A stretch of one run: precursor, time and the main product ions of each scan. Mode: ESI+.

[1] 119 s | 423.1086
strong (>30%): 123.042 139.037 291.084 292.087
medium (5-30%): 96.050 147.040 153.056 159.078 161.134 165.053 229.047 365.132 366.133 380.109

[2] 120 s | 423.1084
strong (>30%): 291.084
medium (5-30%): 123.042 124.045 127.032 139.038 165.052 208.090 223.094 292.086 293.091 357.204 365.130 375.220 401.086

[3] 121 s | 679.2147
strong (>30%): 337.103 365.135 366.139
medium (5-30%): 255.019 326.992 337.030 338.102 355.129 365.193 367.155 497.196 599.255
weak (<5%): 285.165 339.139

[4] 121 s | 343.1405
strong (>30%): 105.032 163.074
medium (5-30%): 105.069 106.034 107.038 162.862 164.075 165.082 278.059 286.035 301.139 303.043 313.100 341.154

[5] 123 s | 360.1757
strong (>30%): 105.032 163.074
medium (5-30%): 106.036 164.077
weak (<5%): 165.026 172.100 172.949 177.092 192.055 283.044

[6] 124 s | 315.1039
strong (>30%): 105.032 149.058 177.089
medium (5-30%): 103.053 105.053 116.073 150.061 177.057 178.094 227.086 229.224 250.081 279.128 299.296

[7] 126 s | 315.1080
strong (>30%): 105.032 149.059 177.090
medium (5-30%): 95.051 106.038 123.043 150.057 158.119 178.090 192.966 194.055 209.074 259.061 284.169

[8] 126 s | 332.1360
strong (>30%): 149.058
medium (5-30%): 105.032 150.064 215.059 215.141 253.096
weak (<5%): 91.864 122.038 123.044 127.990 137.056 151.063 152.027 243.128

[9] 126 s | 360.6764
strong (>30%): 163.074
medium (5-30%): 105.032 164.076 343.151
weak (<5%): 247.137 301.132 331.215 344.930

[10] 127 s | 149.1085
strong (>30%): 105.033
medium (5-30%): 93.065 93.992 105.050 105.065 106.038 113.961 121.032 123.076 123.116 131.973 132.001 135.053

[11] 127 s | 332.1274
strong (>30%): 105.032 149.058
medium (5-30%): 106.036 137.060 150.062 167.067 188.068 255.057 295.187 303.130 303.181
weak (<5%): 127.036 135.113 162.087

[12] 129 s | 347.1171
strong (>30%): 185.079
medium (5-30%): 111.043 125.059 153.051 154.060 158.072 163.073 164.079 186.080
weak (<5%): 105.032 154.080 165.082 187.102 288.102

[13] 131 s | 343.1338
strong (>30%): 105.033 163.074
medium (5-30%): 106.036 112.009 113.019 123.006 123.043 139.040 164.077 165.082 211.847 243.057 315.063 325.021

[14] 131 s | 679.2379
strong (>30%): 337.105 365.137
medium (5-30%): 163.070 212.982 275.067 303.151 338.103 339.131 360.171 366.139 367.133 421.209 631.223 676.643

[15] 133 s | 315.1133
strong (>30%): 105.033 149.058 177.089
medium (5-30%): 108.056 144.078 150.060 152.044 167.065 178.091 197.080 219.973 263.086 285.290 293.096

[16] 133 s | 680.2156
strong (>30%): 337.101 365.134 366.136
medium (5-30%): 151.038 163.067 224.133 258.965 271.095 327.078 338.106 339.111 353.083 445.123 455.115

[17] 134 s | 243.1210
strong (>30%): 132.101 197.127
medium (5-30%): 113.059 121.066 123.077 129.062 131.113 133.106 151.114 188.122 198.127 207.138 211.133 241.147

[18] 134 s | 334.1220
strong (>30%): 149.058
medium (5-30%): 94.042 105.032 150.061 167.067 188.069 205.098 242.979 315.137
weak (<5%): 130.064 134.094 170.062 210.074 247.137

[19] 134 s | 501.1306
strong (>30%): 129.099 140.043 149.056 153.053 158.079 171.101 218.981 227.017 251.075 261.110 336.195 337.096 364.087 443.133

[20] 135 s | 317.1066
strong (>30%): 105.033 149.058 177.089
medium (5-30%): 135.044 150.061 167.064 178.063 197.081 199.098 219.100 227.088 263.089 281.100 282.105

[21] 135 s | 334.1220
strong (>30%): 105.032 149.058
medium (5-30%): 106.036 126.951 137.056 150.063 151.066 158.117 164.085 177.126 188.070 202.097 215.024 215.053

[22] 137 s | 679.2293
strong (>30%): 337.102 365.134 366.137
medium (5-30%): 164.080 211.080 295.200 338.105 677.031
weak (<5%): 138.097 180.076 337.220 485.711 509.162 574.305

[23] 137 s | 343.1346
strong (>30%): 105.032 163.074
medium (5-30%): 106.036 164.078 181.049 221.145
weak (<5%): 123.010 202.034 223.051 229.014 256.294 306.131 327.200 341.154

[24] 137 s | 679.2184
strong (>30%): 337.102 365.133
medium (5-30%): 183.105 228.052 242.081 281.127 301.125 337.192 338.106 342.052 344.151 366.137 519.133 627.960

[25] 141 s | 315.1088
strong (>30%): 105.031 149.059 177.088
medium (5-30%): 106.037 109.062 127.036 142.045 147.115 150.063 165.125 178.094 285.280
weak (<5%): 169.117 239.109

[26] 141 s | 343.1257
strong (>30%): 105.032 163.074
medium (5-30%): 107.090 131.065 152.061 164.075 175.079 177.092 181.045 226.054 227.083 307.249 309.197
weak (<5%): 183.146

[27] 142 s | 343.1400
strong (>30%): 105.032 163.074
medium (5-30%): 106.037 138.039 164.077 165.069 181.049 215.109 260.041
weak (<5%): 104.048 111.117 135.113 193.051 218.096

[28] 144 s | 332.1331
strong (>30%): 105.032 149.058
medium (5-30%): 106.035 150.063
weak (<5%): 138.062 153.061 160.133 169.083 173.080 193.131 195.076 223.119 298.094 330.207

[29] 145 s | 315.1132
strong (>30%): 105.032 149.058 177.088
medium (5-30%): 132.081 138.130 146.973 148.060 150.063 151.036 151.065 163.073 178.092 207.027 292.018

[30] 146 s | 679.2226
strong (>30%): 337.102 365.133
medium (5-30%): 105.032 204.125 338.107 365.188 366.136 519.124 556.638
weak (<5%): 143.116 367.205 445.199 489.161 621.238

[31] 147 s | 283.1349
strong (>30%): 106.991 117.088 143.085 157.086 199.067 207.062 215.201 229.125 229.158 243.227 245.150 251.087 265.137 281.135

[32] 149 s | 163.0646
strong (>30%): 95.083 105.031 106.037 109.049 115.053 127.034 133.972 146.104 161.144
medium (5-30%): 117.077 125.096 131.048 146.078 152.059

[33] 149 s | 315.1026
strong (>30%): 105.032 149.058 177.089
medium (5-30%): 106.035 112.937 116.073 143.102 144.143 150.063 185.083 211.072 233.042 249.107 313.167

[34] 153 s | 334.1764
strong (>30%): 105.032 149.058
medium (5-30%): 106.035 150.062 172.976 307.023 321.165
weak (<5%): 123.108 137.132 208.119 209.075 241.074 247.191 331.218

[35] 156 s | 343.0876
strong (>30%): 105.032 163.073
medium (5-30%): 109.029 145.046 149.014 164.076 181.048 183.100 199.058 231.088 286.046 325.089 329.091 341.181

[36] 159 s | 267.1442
strong (>30%): 249.111
medium (5-30%): 111.117 115.054 129.068 149.095 164.031 189.090 204.073 209.112 227.098 229.218 250.112 265.138 265.250

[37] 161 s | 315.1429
strong (>30%): 149.059
medium (5-30%): 105.033 115.052 130.062 132.080 133.064 150.062 177.089 211.073 223.072 224.109 251.120 279.134 280.138

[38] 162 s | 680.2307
strong (>30%): 337.102 365.135 366.136
medium (5-30%): 140.076 149.062 202.875 243.091 338.106 339.104 359.037 368.139 393.312 399.281 550.655

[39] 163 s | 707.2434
strong (>30%): 365.135
medium (5-30%): 105.032 151.034 181.049 184.054 185.080 238.132 251.044 325.201 360.991 364.964 366.136 400.036 668.178

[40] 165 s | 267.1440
strong (>30%): 137.094 197.010 201.092 205.081 249.109 265.137 265.178 265.261
medium (5-30%): 89.944 124.122 155.059 156.056 187.077 231.110

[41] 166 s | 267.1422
strong (>30%): 109.099 249.107 265.140
medium (5-30%): 123.112 125.094 128.058 163.143 173.057 187.079 190.060 205.081 217.083 231.139 265.102

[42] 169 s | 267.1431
strong (>30%): 249.111
medium (5-30%): 116.055 139.052 167.106 173.057 187.077 204.075 205.084 219.099 247.128 249.148 250.118 265.107 265.138

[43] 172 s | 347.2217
strong (>30%): 185.113
medium (5-30%): 135.046 137.057 163.076 177.090 178.093 186.111 217.078 219.013 224.049 235.061 235.141 258.098 263.160

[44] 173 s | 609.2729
strong (>30%): 267.154
medium (5-30%): 161.096 177.105 186.131 265.162 268.159 325.198 356.089 365.130 372.665 534.304 562.304 589.367 592.362

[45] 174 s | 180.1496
strong (>30%): 107.068 163.131
medium (5-30%): 91.054 101.095 119.048 126.042 147.043 149.046 152.059 154.076 161.025 161.060 163.024 178.092

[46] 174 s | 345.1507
strong (>30%): 105.032 163.073 185.113
medium (5-30%): 103.052 137.058 138.034 163.129 164.078 172.124 181.171 184.969 186.122
weak (<5%): 109.029 258.114

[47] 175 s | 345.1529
strong (>30%): 105.032 137.059 163.074
medium (5-30%): 94.042 122.036 128.062 131.047 164.079 177.087 181.047 185.114 295.132 325.089 328.160

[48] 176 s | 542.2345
strong (>30%): 137.055 295.134 327.158
medium (5-30%): 105.030 133.067 235.089 261.106 267.160 311.056 328.157 345.167 359.651 431.203 539.044

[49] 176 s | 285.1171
strong (>30%): 107.084 113.059 115.049 135.116 149.131 151.111 196.013 202.015 205.089 207.099 219.063 243.089 261.040 283.148

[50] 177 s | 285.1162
strong (>30%): 125.096 135.113 141.054 149.062 171.140 183.096 185.113 193.079 227.059 243.035 251.119 261.039 265.141 283.151

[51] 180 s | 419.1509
strong (>30%): 167.069 190.059 205.084 217.083 235.095 265.103 330.110
medium (5-30%): 117.066 145.063 208.051 219.096 247.093 383.149 401.155

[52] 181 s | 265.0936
strong (>30%): 145.062 173.057 190.061 205.084
medium (5-30%): 115.053 117.070 174.062 187.074 203.067 206.089 209.116 217.084 236.099 249.146

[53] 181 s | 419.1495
strong (>30%): 167.069 205.085 217.083 235.094
medium (5-30%): 115.052 145.063 173.058 190.060 203.068 247.095 265.106 330.107 383.147 401.158

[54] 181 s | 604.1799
strong (>30%): 167.067 217.081 227.058 235.097 245.071 263.074 265.106 331.113 365.135 401.153 415.162
medium (5-30%): 173.060 205.087 207.101

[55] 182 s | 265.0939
strong (>30%): 115.054 117.068 145.061 173.057 190.061 203.066 205.085 209.117 217.084 249.145 263.072 263.124
medium (5-30%): 105.067 223.094

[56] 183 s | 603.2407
strong (>30%): 245.068 415.161 416.166
medium (5-30%): 171.029 209.047 227.059 261.106 263.080 265.098 365.134 394.132 417.164 433.165 444.184

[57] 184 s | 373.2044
strong (>30%): 135.115 193.160 211.167
medium (5-30%): 91.052 105.070 109.099 119.084 121.099 133.100 137.095 149.058 175.144 212.170 213.170

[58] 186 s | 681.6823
strong (>30%): 337.102 365.133 366.136
medium (5-30%): 107.049 204.134 338.106 339.105 341.134 365.192 367.141
weak (<5%): 303.195 321.211 365.994 642.421

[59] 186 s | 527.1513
strong (>30%): 153.053 181.047 185.079 343.100
medium (5-30%): 110.033 125.057 140.044 182.061 199.059 215.015 283.149 325.089 365.129 486.109

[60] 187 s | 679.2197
strong (>30%): 337.101 365.134 366.138
medium (5-30%): 151.075 159.078 285.107 316.122 331.118 338.110 339.115 367.144 455.981 642.104 667.119

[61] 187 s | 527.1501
strong (>30%): 181.048
medium (5-30%): 125.058 140.045 153.052 182.052 183.050 185.079 199.056 207.103 325.086 343.099 344.103 363.139 365.133

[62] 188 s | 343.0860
strong (>30%): 105.033 163.074
medium (5-30%): 137.058 147.077 162.082 164.076 175.161 181.048 199.059 341.162
weak (<5%): 118.045 127.112 162.102 211.066

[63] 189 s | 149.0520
strong (>30%): 105.032
medium (5-30%): 106.034 107.041
weak (<5%): 105.071 113.966 118.047 132.053

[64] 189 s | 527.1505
strong (>30%): 181.049
medium (5-30%): 105.033 153.053 182.051 185.080 199.061 211.098 233.080 319.148 325.090 343.098 365.132 408.650 525.301

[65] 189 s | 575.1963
strong (>30%): 365.133
medium (5-30%): 233.077 337.107 365.199 366.137
weak (<5%): 121.056 149.058 155.035 212.110 213.116 261.032 261.106 363.030 367.139

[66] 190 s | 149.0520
strong (>30%): 105.032
medium (5-30%): 106.036 121.029
weak (<5%): 86.986 109.101 131.049

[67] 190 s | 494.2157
strong (>30%): 107.047 133.063 297.146 298.147 315.158
medium (5-30%): 105.068 108.051 149.057 151.034 177.089 191.102 203.107 283.149 316.161

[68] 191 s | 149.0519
strong (>30%): 105.032
medium (5-30%): 106.034 133.101 147.038

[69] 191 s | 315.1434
strong (>30%): 105.032 149.058
medium (5-30%): 107.046 109.098 150.059 167.065 177.089 181.046 230.065 249.039 261.181 267.054 297.149 298.214

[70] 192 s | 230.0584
strong (>30%): 149.059 211.095
medium (5-30%): 105.033 106.036 150.061 212.097
weak (<5%): 123.041 125.098 186.953 197.011

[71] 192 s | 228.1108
strong (>30%): 149.058
medium (5-30%): 105.033 150.061 211.097
weak (<5%): 207.055

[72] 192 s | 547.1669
strong (>30%): 181.048 337.102
medium (5-30%): 185.082 199.061 233.075 338.108 339.104 343.102 344.106
weak (<5%): 125.061 182.050 234.083 316.133 379.118

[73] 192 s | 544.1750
strong (>30%): 181.048 337.102 343.099
medium (5-30%): 140.045 149.058 153.058 154.057 182.054 185.079 199.059 233.076 273.017 337.160 344.141

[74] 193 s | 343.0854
strong (>30%): 105.033 163.073
medium (5-30%): 107.051 164.076 181.049 182.050 230.069 283.025 325.089
weak (<5%): 233.124 295.067 326.092 341.125 341.161

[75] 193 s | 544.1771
strong (>30%): 181.048 337.102 343.100
medium (5-30%): 149.057 151.053 153.055 154.060 163.075 182.051 185.078 199.058 233.077 325.088 338.107

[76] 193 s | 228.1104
strong (>30%): 105.032 149.058
medium (5-30%): 150.061 211.094
weak (<5%): 106.034 123.040 207.052

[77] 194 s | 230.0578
strong (>30%): 149.058 211.095
medium (5-30%): 105.033 150.061 212.099
weak (<5%): 106.034 160.988 207.052

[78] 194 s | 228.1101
strong (>30%): 105.032 149.059
medium (5-30%): 106.033 150.061
weak (<5%): 160.992 163.025 211.095 215.020

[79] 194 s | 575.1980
strong (>30%): 365.135
medium (5-30%): 233.076 337.095 366.137 367.136 381.051
weak (<5%): 151.035 261.104 267.057 363.029 363.167 365.186 371.124

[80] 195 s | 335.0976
strong (>30%): 149.059 150.063 333.165
medium (5-30%): 111.083 133.099 161.098 182.071 202.116 207.150 230.066 244.227 299.114 333.201 335.095

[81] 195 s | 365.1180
strong (>30%): 124.051 133.106 147.115 193.073 195.095 211.101 219.140 243.092 248.173 249.150 282.100 309.169 311.126 329.174

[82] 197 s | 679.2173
strong (>30%): 337.103 365.135 366.136
medium (5-30%): 113.057 177.093 195.076 272.167 289.104 299.162 327.208 338.110 367.143 487.004 663.576

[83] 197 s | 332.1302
strong (>30%): 105.032 149.057
medium (5-30%): 125.099 137.099 150.062 153.071 170.958 234.121 277.178 277.201 294.067 315.158
weak (<5%): 96.095 139.000

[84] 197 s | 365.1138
strong (>30%): 111.079 123.080 149.023 193.148 199.075 240.066 243.101 251.122 274.194 293.130 309.123 309.171 325.337 333.129

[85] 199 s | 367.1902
strong (>30%): 365.134
medium (5-30%): 243.109 365.189
weak (<5%): 246.110 251.121 309.160 349.198

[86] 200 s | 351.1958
strong (>30%): 91.054 105.033 147.070 183.063 185.007 199.146 217.114 235.088 245.073 282.045 295.108 321.073 331.192 349.175

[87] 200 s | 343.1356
strong (>30%): 105.032 163.073
medium (5-30%): 164.077
weak (<5%): 99.011 119.084 159.084 165.080 181.051 209.153 211.141 233.170 305.207 311.220 341.213

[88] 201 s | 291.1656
strong (>30%): 201.110 273.168
medium (5-30%): 101.060 111.041 123.079 129.055 133.067 172.090 183.097 200.039 202.111 249.151 259.099 275.199

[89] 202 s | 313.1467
strong (>30%): 149.058
medium (5-30%): 105.031 150.063 177.089 211.074 225.089 279.136 311.146
weak (<5%): 121.102 131.043 167.088 188.057 212.074 253.113

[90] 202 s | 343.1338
strong (>30%): 105.033 163.074
medium (5-30%): 105.069 106.034 119.052 164.076 207.105 211.127 283.061 287.019
weak (<5%): 126.097 258.048 305.176 318.130

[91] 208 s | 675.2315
strong (>30%): 151.037 163.074 313.089 327.158 365.133
medium (5-30%): 137.058 152.041 169.049 181.047 314.093 328.162 337.102 343.152 345.170

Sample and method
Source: Homo sapiens
MS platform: maXis
Preparation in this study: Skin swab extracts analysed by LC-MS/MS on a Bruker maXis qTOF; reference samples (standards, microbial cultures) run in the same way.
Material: skin swab
Title: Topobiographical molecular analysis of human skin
